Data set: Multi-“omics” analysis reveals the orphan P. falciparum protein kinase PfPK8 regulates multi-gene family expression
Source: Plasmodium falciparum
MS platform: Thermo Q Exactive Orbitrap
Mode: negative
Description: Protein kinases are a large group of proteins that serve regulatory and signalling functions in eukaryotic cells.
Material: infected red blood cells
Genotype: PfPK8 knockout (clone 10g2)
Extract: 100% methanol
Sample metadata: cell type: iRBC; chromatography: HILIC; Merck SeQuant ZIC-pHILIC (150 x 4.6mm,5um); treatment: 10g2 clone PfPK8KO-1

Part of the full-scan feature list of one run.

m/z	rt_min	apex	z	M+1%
646.108	13.20	1.8e5	1	24
112.998	13.20	8.6e4	-	-
275.054	13.20	5.2e4	-	-
511.111	13.22	1.8e5	1	23
213.161	13.22	1.3e5	-	-
116.960	13.22	1.3e5	-	-
147.030	13.22	1.3e5	-	-
739.498	13.23	4.8e5	-	-
740.498	13.23	3.8e5	-	-
452.332	13.23	3.2e5	-	-
516.231	13.23	2.8e5	1	25
399.250	13.23	1.1e5	-	-
257.612	13.23	5.9e4	-	-
227.079	13.23	5.3e4	-	-
662.102	13.25	3.3e5	-	-
112.971	13.25	9.4e4	-	-
262.077	13.25	6.3e4	-	-
510.269	13.27	6.2e4	1	39
112.977	13.28	3.0e5	-	-
221.082	13.28	1.4e5	-	-
369.251	13.28	8.8e4	1	20
329.063	13.28	7.8e4	-	-
632.173	13.28	7.5e4	-	-
345.141	13.28	7.4e4	-	-
453.336	13.28	5.5e4	-	-
100.986	13.30	2.5e5	-	-
241.156	13.30	1.4e5	-	-
143.083	13.30	1.4e5	-	-
741.499	13.30	1.2e5	-	-
144.976	13.30	1.1e5	-	-
119.050	13.30	8.5e4	-	-
122.968	13.30	7.8e4	-	-
193.051	13.30	6.1e4	-	-
859.347	13.30	5.2e4	-	-
253.081	13.32	1.0e5	-	-
663.105	13.32	9.2e4	-	-
112.978	13.33	2.8e5	-	-
112.994	13.33	2.7e5	-	-
515.329	13.33	1.8e5	1	20
112.971	13.33	7.2e4	-	-
306.123	13.33	5.9e4	-	-
548.223	13.35	5.3e4	-	-
94.980	13.37	4.0e5	-	-
350.042	13.37	1.3e5	1	15
471.105	13.39	2.7e5	1	21
444.247	13.39	1.9e5	1	26
635.142	13.39	1.0e5	1	27
619.237	13.39	8.5e4	1	42
683.436	13.39	8.0e4	1	39
909.605	13.39	6.0e4	1	54
630.274	13.40	4.0e5	1	30
112.994	13.40	3.2e5	-	-
360.153	13.40	1.7e5	1	14
344.033	13.40	1.4e5	1	18
306.114	13.40	1.3e5	-	-
766.108	13.40	8.2e4	1	33
306.030	13.40	6.1e4	-	-
614.164	13.40	5.2e4	1	54
412.031	13.42	9.8e4	-	-
218.078	13.43	1.5e5	-	-
309.110	13.43	8.1e4	-	-
314.634	13.45	7.9e4	-	-
112.978	13.47	2.8e5	-	-
578.161	13.47	6.1e4	-	-
675.122	13.48	1.9e5	-	-
558.147	13.48	1.1e5	1	15
176.057	13.48	5.5e4	-	-
307.034	13.50	1.9e5	-	-
259.057	13.50	7.1e4	-	-
125.900	13.52	2.8e5	-	-
112.994	13.52	2.4e5	-	-
218.067	13.52	2.2e5	1	15
1000.204	13.52	1.2e5	-	-
214.833	13.52	5.1e4	-	-
346.020	13.53	2.1e5	-	-
346.112	13.53	1.4e5	-	-
595.097	13.53	9.5e4	-	-
248.033	13.55	2.7e5	-	-
592.141	13.55	1.7e5	1	21
691.095	13.55	5.4e4	-	-
384.012	13.57	2.1e5	1	16
211.002	13.57	1.4e5	-	-
172.524	13.57	1.3e5	-	-
557.144	13.57	1.2e5	-	-
386.036	13.57	1.1e5	1	17
1024.562	13.57	9.7e4	1	53
390.020	13.57	9.7e4	-	-
444.031	13.57	8.7e4	-	-
752.160	13.57	8.5e4	-	-
424.033	13.57	8.4e4	-	-
731.076	13.57	8.3e4	1	20
103.015	13.57	7.2e4	-	-
1022.184	13.57	7.0e4	-	-
1001.207	13.57	6.6e4	1	51
737.082	13.57	5.9e4	-	-
86.514	13.57	5.9e4	-	-
230.022	13.57	5.7e4	-	-
193.123	13.57	5.0e4	-	-
134.048	13.58	4.1e5	1	4
715.101	13.58	3.3e5	1	26
1040.183	13.58	1.9e5	1	50
1062.164	13.58	1.1e5	1	45
798.393	13.58	1.0e5	1	42
213.017	13.58	8.7e4	-	-
193.072	13.58	7.7e4	-	-
818.169	13.58	6.2e4	-	-
407.125	13.58	6.1e4	-	-
1077.241	13.58	5.8e4	1	57
1099.223	13.58	5.6e4	-	-
134.042	13.58	5.5e4	-	-
622.152	13.62	4.0e5	1	29
366.131	13.62	6.4e4	-	-
346.021	13.63	1.9e5	-	-
405.096	13.63	1.3e5	1	21
257.078	13.63	9.7e4	-	-
493.109	13.63	6.1e4	-	-
542.114	13.65	3.2e5	1	21
112.994	13.65	2.5e5	-	-
346.101	13.65	2.5e5	1	20
579.173	13.65	7.1e4	-	-
487.253	13.66	2.6e5	1	23
241.012	13.66	6.3e4	-	-
515.091	13.68	6.2e4	-	-
471.147	13.69	1.9e5	1	25
245.089	13.69	8.6e4	-	-
564.096	13.69	8.6e4	-	-
477.186	13.69	7.0e4	1	21
617.356	13.69	5.1e4	-	-
297.071	13.71	7.2e4	-	-
246.089	13.71	5.2e4	-	-
217.033	13.73	2.1e5	1	8
502.135	13.73	9.7e4	-	-
391.110	13.74	4.4e5	1	15
873.557	13.74	1.3e5	1	45
112.975	13.74	1.3e5	-	-
195.027	13.74	1.1e5	-	-
714.477	13.74	6.5e4	-	-
715.473	13.74	5.8e4	-	-
132.868	13.74	5.4e4	-	-
233.007	13.74	5.3e4	-	-
413.091	13.74	5.3e4	-	-
647.388	13.76	2.3e5	1	41
242.188	13.76	7.5e4	-	-
524.117	13.76	6.9e4	-	-
195.032	13.78	1.4e5	-	-
184.002	13.78	8.0e4	-	-
364.087	13.78	7.4e4	-	-
195.080	13.78	5.7e4	-	-
357.134	13.78	5.7e4	-	-
131.046	13.79	4.1e5	-	-
168.028	13.79	3.6e5	1	9
228.052	13.79	1.0e5	-	-
542.222	13.81	1.0e5	1	14
545.196	13.81	9.9e4	-	-
251.071	13.81	9.3e4	-	-
315.082	13.81	9.0e4	-	-
304.115	13.81	5.3e4	-	-
358.125	13.81	4.9e4	-	-
188.057	13.82	3.9e5	1	8
362.121	13.82	1.9e5	1	14
318.095	13.82	1.1e5	-	-
146.059	13.82	1.0e5	-	-
598.383	13.82	9.7e4	1	38
173.046	13.82	9.0e4	-	-
824.551	13.82	6.9e4	1	66
302.100	13.84	4.0e5	-	-
171.007	13.84	1.2e5	-	-
283.056	13.84	9.5e4	-	-
202.084	13.84	8.9e4	-	-
332.110	13.84	8.1e4	-	-
271.037	13.84	5.2e4	-	-
457.132	13.84	4.9e4	-	-
225.062	13.86	1.2e5	-	-
939.579	13.86	6.1e4	1	54
590.138	13.86	6.1e4	-	-
417.163	13.86	5.5e4	-	-
858.162	13.86	5.1e4	-	-
831.138	13.87	9.6e4	1	65
430.043	13.87	8.4e4	-	-
146.035	13.87	8.1e4	-	-
713.410	13.87	7.6e4	-	-
295.094	13.87	7.5e4	-	-
88.040	13.87	7.2e4	-	-
873.190	13.87	5.3e4	-	-
115.051	13.87	5.1e4	-	-
493.142	13.87	5.0e4	-	-
261.102	13.89	2.2e5	-	-
261.049	13.89	1.6e5	-	-
562.035	13.89	1.3e5	-	-
248.078	13.89	9.1e4	-	-
912.167	13.89	8.3e4	-	-
946.163	13.89	5.7e4	-	-
556.140	13.89	5.3e4	-	-
760.078	13.89	5.1e4	-	-
573.253	13.89	5.0e4	-	-
809.156	13.90	4.4e5	1	34
243.062	13.90	3.2e5	-	-
924.183	13.90	2.3e5	1	40
145.051	13.90	1.7e5	-	-
991.167	13.90	1.2e5	1	49
